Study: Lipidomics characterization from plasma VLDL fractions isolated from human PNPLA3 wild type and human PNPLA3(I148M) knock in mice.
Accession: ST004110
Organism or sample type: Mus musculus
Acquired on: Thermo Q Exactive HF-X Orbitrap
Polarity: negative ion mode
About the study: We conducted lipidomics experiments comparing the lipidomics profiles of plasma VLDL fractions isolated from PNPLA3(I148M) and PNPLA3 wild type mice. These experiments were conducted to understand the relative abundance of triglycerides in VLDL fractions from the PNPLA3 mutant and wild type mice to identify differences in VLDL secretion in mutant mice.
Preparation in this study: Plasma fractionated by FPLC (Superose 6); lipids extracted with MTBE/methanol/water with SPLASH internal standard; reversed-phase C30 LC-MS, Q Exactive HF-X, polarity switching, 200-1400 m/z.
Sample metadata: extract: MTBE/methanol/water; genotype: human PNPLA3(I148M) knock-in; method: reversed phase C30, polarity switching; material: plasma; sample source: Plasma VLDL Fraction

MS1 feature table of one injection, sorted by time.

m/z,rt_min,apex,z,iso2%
387.164,25.39,1.7e5,-,-
248.945,25.39,1.6e5,-,-
276.974,25.39,1.3e5,-,-
273.085,25.39,1.3e5,-,-
441.222,25.39,1.1e5,-,-
487.228,25.39,1.1e5,-,-
297.169,25.39,9.2e4,-,-
455.202,25.39,8.7e4,-,-
288.140,25.39,7.2e4,-,-
248.932,25.39,6.8e4,-,-
236.114,25.39,6.1e4,-,-
262.912,25.39,5.7e4,-,-
248.997,25.41,1.4e5,-,-
229.916,25.41,1.2e5,-,-
260.916,25.41,1.1e5,-,-
398.180,25.41,1.0e5,-,-
288.937,25.42,1.5e5,-,-
224.875,25.42,1.3e5,-,-
301.889,25.42,9.0e4,-,-
272.959,25.44,1.7e5,-,-
245.089,25.44,1.4e5,-,-
303.887,25.44,1.2e5,-,-
416.847,25.44,9.3e4,-,-
557.834,25.45,2.2e5,-,-
248.941,25.45,2.1e5,-,-
249.002,25.45,1.9e5,-,-
511.793,25.45,1.9e5,-,-
539.787,25.45,1.9e5,-,-
222.878,25.45,1.7e5,-,-
220.877,25.45,1.6e5,-,-
469.782,25.45,1.5e5,-,-
259.936,25.45,1.4e5,-,-
350.858,25.45,1.2e5,-,-
404.928,25.45,7.8e4,-,-
237.076,25.48,4.8e4,-,-
241.946,25.50,2.0e5,-,-
209.926,25.50,1.7e5,-,-
285.909,25.50,1.5e5,-,-
366.906,25.50,1.2e5,-,-
283.856,25.50,9.6e4,-,-
247.795,25.50,4.6e4,-,-
212.911,25.54,1.9e5,-,-
233.126,25.56,1.1e5,-,-
280.090,25.56,4.6e4,-,-
249.118,25.59,4.7e4,-,-
288.937,25.60,1.4e5,-,-
204.957,25.62,9.6e4,-,-
249.050,25.63,1.7e5,-,-
301.164,25.63,5.6e4,-,-
247.983,25.64,1.9e5,-,-
229.937,25.64,1.8e5,-,-
209.926,25.64,1.8e5,-,-
273.034,25.64,1.5e5,-,-
220.877,25.64,1.3e5,-,-
216.879,25.64,9.9e4,-,-
365.884,25.64,9.8e4,-,-
219.878,25.64,9.5e4,-,-
224.879,25.64,8.7e4,-,-
218.878,25.64,6.1e4,-,-
434.872,25.72,8.5e4,-,-
570.847,25.72,7.4e4,-,-
372.902,25.73,1.5e5,-,-
440.889,25.73,1.2e5,-,-
203.060,25.73,1.2e5,-,-
508.876,25.73,7.0e4,-,-
502.860,25.75,8.2e4,-,-
273.034,25.79,5.0e4,-,-
348.859,25.82,1.6e5,-,-
217.865,25.82,1.4e5,-,-
303.914,25.82,1.3e5,-,-
227.894,25.84,1.6e5,-,-
248.945,25.84,1.1e5,-,-
209.926,25.84,5.7e4,-,-
544.848,25.84,5.6e4,-,-
638.836,25.84,4.7e4,-,-
226.918,25.87,5.0e4,-,-
248.905,25.90,2.0e5,-,-
248.897,25.90,1.5e5,-,-
249.002,25.93,1.0e5,-,-
390.871,25.99,2.1e5,-,-
317.966,25.99,1.9e5,-,-
232.931,25.99,1.6e5,-,-
273.034,25.99,9.9e4,-,-
299.919,25.99,9.7e4,-,-
272.899,26.00,6.4e4,-,-
570.848,26.02,4.5e4,-,-
316.096,26.06,5.8e4,-,-
303.914,26.08,2.1e5,-,-
227.894,26.08,2.1e5,-,-
217.865,26.08,1.8e5,-,-
236.929,26.08,1.6e5,-,-
348.859,26.08,1.3e5,-,-
248.949,26.11,7.8e4,-,-
319.890,26.20,6.8e4,-,-
248.905,26.25,1.5e5,-,-
248.949,26.31,7.4e4,-,-
224.875,26.37,5.3e4,-,-
249.006,26.38,9.8e4,-,-
248.941,26.45,9.5e4,-,-
335.892,26.49,4.6e4,-,-
215.868,26.52,2.2e5,-,-
352.854,26.52,1.3e5,-,-
225.897,26.52,9.6e4,-,-
248.945,26.52,8.8e4,-,-
348.858,26.52,5.0e4,-,-
202.918,26.58,1.4e5,-,-
249.048,26.66,2.1e5,-,-
249.006,26.66,9.6e4,-,-
248.949,26.66,7.5e4,-,-
311.169,26.66,6.5e4,-,-
248.945,26.67,7.5e4,-,-
266.910,26.69,4.6e4,-,-
249.042,26.74,2.1e5,-,-
200.919,26.78,1.6e5,-,-
225.897,26.86,1.4e5,-,-
248.850,26.86,8.6e4,-,-
303.914,26.86,6.8e4,-,-
326.866,26.86,6.6e4,-,-
246.853,26.86,5.6e4,-,-
214.879,26.86,5.6e4,-,-
256.881,26.86,5.5e4,-,-
250.847,26.86,5.4e4,-,-
258.878,26.86,5.4e4,-,-
209.926,26.86,5.0e4,-,-
248.945,26.90,7.7e4,-,-
249.007,26.93,7.8e4,-,-
248.898,26.99,1.8e5,-,-
266.910,27.05,5.6e4,-,-
224.877,27.08,6.0e4,-,-
316.948,27.10,6.9e4,-,-
393.943,27.10,4.6e4,-,-
248.905,27.21,1.7e5,-,-
253.083,27.22,4.5e4,-,-
248.942,27.27,1.2e5,-,-
224.878,27.28,8.0e4,-,-
380.931,27.42,4.9e4,-,-
224.874,27.45,7.4e4,-,-
239.067,27.45,4.8e4,-,-
248.997,27.52,9.5e4,-,-
226.801,27.57,5.5e4,-,-
248.730,27.60,4.7e4,-,-
229.998,27.64,4.9e4,-,-
249.964,27.66,5.1e4,-,-
224.877,27.67,7.7e4,-,-
250.981,27.67,6.5e4,-,-
348.883,27.73,4.7e4,-,-
248.949,27.75,9.8e4,-,-
229.050,27.75,4.6e4,-,-
246.853,27.78,5.3e4,-,-
249.051,27.81,1.5e5,-,-
346.884,27.81,5.5e4,-,-
481.923,27.87,5.7e4,-,-
224.875,27.88,8.3e4,-,-
384.936,27.88,5.6e4,-,-
348.857,27.88,4.5e4,-,-
249.964,27.91,4.9e4,-,-
242.176,27.93,5.1e4,-,-
348.883,27.94,4.8e4,-,-
426.886,27.96,7.1e4,-,-
248.730,28.02,5.7e4,-,-
244.055,28.06,4.8e4,-,-
224.879,28.09,8.6e4,-,-
235.918,28.18,4.6e4,-,-
248.937,28.20,6.3e4,-,-
468.942,28.20,4.5e4,-,-
248.940,28.21,1.3e5,-,-
248.730,28.23,5.7e4,-,-
248.949,28.26,1.4e5,-,-
248.954,28.33,1.9e5,-,-
481.924,28.45,6.0e4,-,-
239.903,28.47,6.0e4,-,-
210.898,28.47,5.6e4,-,-
229.051,28.50,5.6e4,-,-
272.899,28.50,4.6e4,-,-
248.945,28.51,1.5e5,-,-
229.998,28.53,4.9e4,-,-
248.949,28.56,1.3e5,-,-
481.923,28.57,4.6e4,-,-
348.883,28.66,5.2e4,-,-
249.002,28.72,1.5e5,-,-
249.116,28.74,5.3e4,-,-
235.919,28.75,5.1e4,-,-
224.878,28.89,9.3e4,-,-
